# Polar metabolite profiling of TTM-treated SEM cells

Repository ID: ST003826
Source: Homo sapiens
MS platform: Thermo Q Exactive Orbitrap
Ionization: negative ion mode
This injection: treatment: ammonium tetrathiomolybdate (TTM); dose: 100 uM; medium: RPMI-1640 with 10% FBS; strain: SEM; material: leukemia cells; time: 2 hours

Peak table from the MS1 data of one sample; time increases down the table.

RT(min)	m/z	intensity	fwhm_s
1.54	253.217	2.5e5	30
1.54	91.731	2.1e5	24
1.54	94.334	1.9e5	6
1.56	239.128	1.1e6	16
1.56	259.118	1.0e6	13
1.56	870.589	1.0e6	32
1.56	294.179	7.8e5	42
1.56	269.248	6.7e5	10
1.56	892.573	5.8e5	18
1.56	866.557	5.1e5	22
1.56	257.989	4.4e5	21
1.56	305.974	4.2e5	10
1.56	422.949	4.2e5	16
1.56	313.238	4.1e5	17
1.56	388.155	3.9e5	14
1.56	806.592	3.8e5	61
1.56	318.997	3.7e5	13
1.56	850.611	3.6e5	38
1.56	673.482	3.4e5	9
1.56	699.498	3.0e5	32
1.56	277.144	3.0e5	52
1.56	689.154	2.7e5	9
1.56	373.991	2.6e5	22
1.56	150.014	2.6e5	21
1.56	277.975	2.6e5	17
1.56	854.594	2.5e5	16
1.58	408.980	3.1e6	13
1.58	764.566	1.1e6	28
1.58	212.002	8.7e5	18
1.58	122.991	6.1e5	18
1.58	426.986	6.0e5	14
1.58	363.977	5.7e5	15
1.58	225.149	5.4e5	18
1.58	223.133	5.3e5	24
1.58	154.996	4.5e5	17
1.58	221.154	3.6e5	45
1.58	616.472	3.0e5	33
1.58	261.995	2.5e5	10
1.60	420.032	1.6e6	16
1.60	274.002	1.3e6	14
1.60	317.160	9.6e5	14
1.60	815.029	7.6e5	16
1.60	226.005	7.2e5	13
1.60	223.170	6.7e5	16
1.60	500.277	5.0e5	16
1.60	87.008	4.5e5	36
1.60	205.159	4.4e5	33
1.60	352.980	4.1e5	28
1.60	353.974	4.0e5	17
1.60	230.994	4.0e5	11
1.60	301.129	4.0e5	15
1.60	487.986	3.8e5	23
1.60	584.356	3.7e5	33
1.60	343.260	3.6e5	12
1.60	582.340	3.5e5	16
1.60	141.092	3.5e5	22
1.60	156.001	3.5e5	18
1.60	278.982	3.1e5	15
1.60	197.154	2.7e5	9
1.60	506.287	2.7e5	18
1.60	115.003	2.2e5	16
1.60	154.984	2.2e5	15
1.62	283.154	3.1e6	16
1.62	267.159	2.3e6	14
1.62	269.139	1.7e6	15
1.62	299.149	1.6e6	15
1.62	393.022	1.4e6	16
1.62	255.159	1.2e6	18
1.62	227.201	9.0e5	20
1.62	195.139	8.5e5	18
1.62	506.977	7.0e5	35
1.62	382.997	6.6e5	18
1.62	456.973	6.0e5	8
1.62	229.016	5.8e5	17
1.62	287.149	5.6e5	17
1.62	523.922	5.3e5	40
1.62	281.139	4.9e5	17
1.62	285.170	4.7e5	16
1.62	349.977	4.1e5	14
1.62	528.271	3.5e5	28
1.62	365.197	3.3e5	17
1.62	416.946	3.3e5	54
1.62	185.154	3.2e5	16
1.62	251.128	3.0e5	13
1.62	252.168	2.8e5	21
1.62	478.293	2.5e5	18
1.62	85.004	2.5e5	14
1.62	795.559	2.2e5	15
1.62	363.181	2.0e5	10
1.64	265.144	1.6e6	13
1.64	253.144	8.4e5	21
1.64	211.134	8.0e5	26
1.64	101.060	8.0e5	30
1.64	551.956	5.5e5	10
1.64	241.217	4.7e5	22
1.64	336.011	3.6e5	22
1.64	181.087	3.3e5	47
1.64	200.997	3.0e5	16
1.64	257.139	2.8e5	12
1.64	213.186	2.5e5	39
1.64	313.164	2.5e5	30
1.64	327.163	2.5e5	21
1.64	269.175	2.1e5	7
1.66	297.134	7.3e5	33
1.66	315.144	6.4e5	18
1.66	239.165	3.5e5	26
1.66	682.013	3.1e5	7
1.66	255.123	2.9e5	35
1.66	271.154	2.3e5	31
1.68	258.007	1.7e6	10
1.68	171.139	1.2e6	38
1.68	301.165	9.3e5	15
1.68	209.154	4.9e5	12
1.68	199.133	4.9e5	38
1.68	740.524	2.6e5	14
1.68	154.087	2.0e5	48
1.70	745.559	5.2e5	59
1.70	183.139	3.8e5	18
1.70	556.325	3.5e5	24
1.70	235.170	3.4e5	31
1.70	285.134	3.0e5	26
1.70	249.149	2.9e5	24
1.70	806.557	2.8e5	15
1.70	267.123	2.8e5	37
1.70	213.149	2.8e5	13
1.70	515.990	2.3e5	32
1.70	873.607	2.1e5	15
1.72	165.040	1.7e6	17
1.72	185.081	8.3e5	39
1.72	874.619	4.4e5	35
1.72	728.561	4.4e5	67
1.72	227.128	3.8e5	13
1.72	376.973	2.8e5	30
1.72	207.139	2.5e5	33
1.72	834.623	2.2e5	6
1.72	269.102	2.1e5	8
1.72	285.206	2.0e5	16
1.74	333.091	3.2e6	31
1.74	227.092	1.7e6	38
1.74	153.092	8.8e5	38
1.74	289.101	8.7e5	29
1.74	283.118	3.1e5	15
1.74	311.149	2.7e5	10
1.74	287.197	2.7e5	27
1.74	591.942	2.3e5	29
1.74	117.928	2.0e5	38
1.76	752.562	7.3e5	61
1.76	212.011	6.7e5	14
1.76	211.097	5.9e5	36
1.76	167.107	5.8e5	37
1.76	597.963	2.5e5	7
1.76	757.097	2.2e5	17
1.77	226.181	2.5e5	54
1.77	769.560	2.5e5	27
1.77	834.586	1.9e5	24
1.79	401.265	2.4e5	30
1.81	209.118	2.2e5	31
1.83	744.556	1.0e6	69
1.83	873.673	2.4e5	47
1.85	639.899	4.7e5	24
1.85	226.008	3.7e5	13
1.85	318.997	2.4e5	15
1.85	153.990	2.3e5	16
1.85	770.570	2.2e5	36
1.87	243.179	2.3e5	22
1.87	80.012	2.0e5	37
1.89	226.013	4.7e5	8
1.89	341.281	3.8e5	28
1.89	232.924	2.5e5	8
1.89	392.027	1.9e5	15
1.91	182.988	2.2e5	69
1.93	106.041	5.6e5	5
1.93	503.971	4.4e5	15
1.95	350.016	4.0e5	24
1.95	154.996	2.6e5	21
1.95	283.191	2.1e5	30
1.97	753.566	3.7e5	62
1.97	269.102	2.5e5	21
2.01	173.118	1.9e5	14
2.02	143.107	1.6e6	61
2.02	165.092	5.6e5	52
2.02	747.038	3.2e5	25
2.04	354.961	2.9e5	16
2.04	221.081	2.4e5	32
2.04	195.905	2.0e5	15
2.06	279.044	1.2e6	35
2.06	194.905	1.0e6	39
2.06	106.041	8.3e5	6
2.06	596.961	8.0e5	30
2.06	241.108	4.2e5	38
2.06	109.040	2.6e5	30
2.06	98.024	2.0e5	42
2.08	242.176	1.2e6	31
2.08	323.034	5.9e5	16
2.08	155.107	3.9e5	40
2.08	185.118	2.8e5	67
2.08	226.008	2.5e5	7
2.08	182.037	2.3e5	17
2.08	517.988	2.2e5	17
2.08	251.482	2.2e5	21
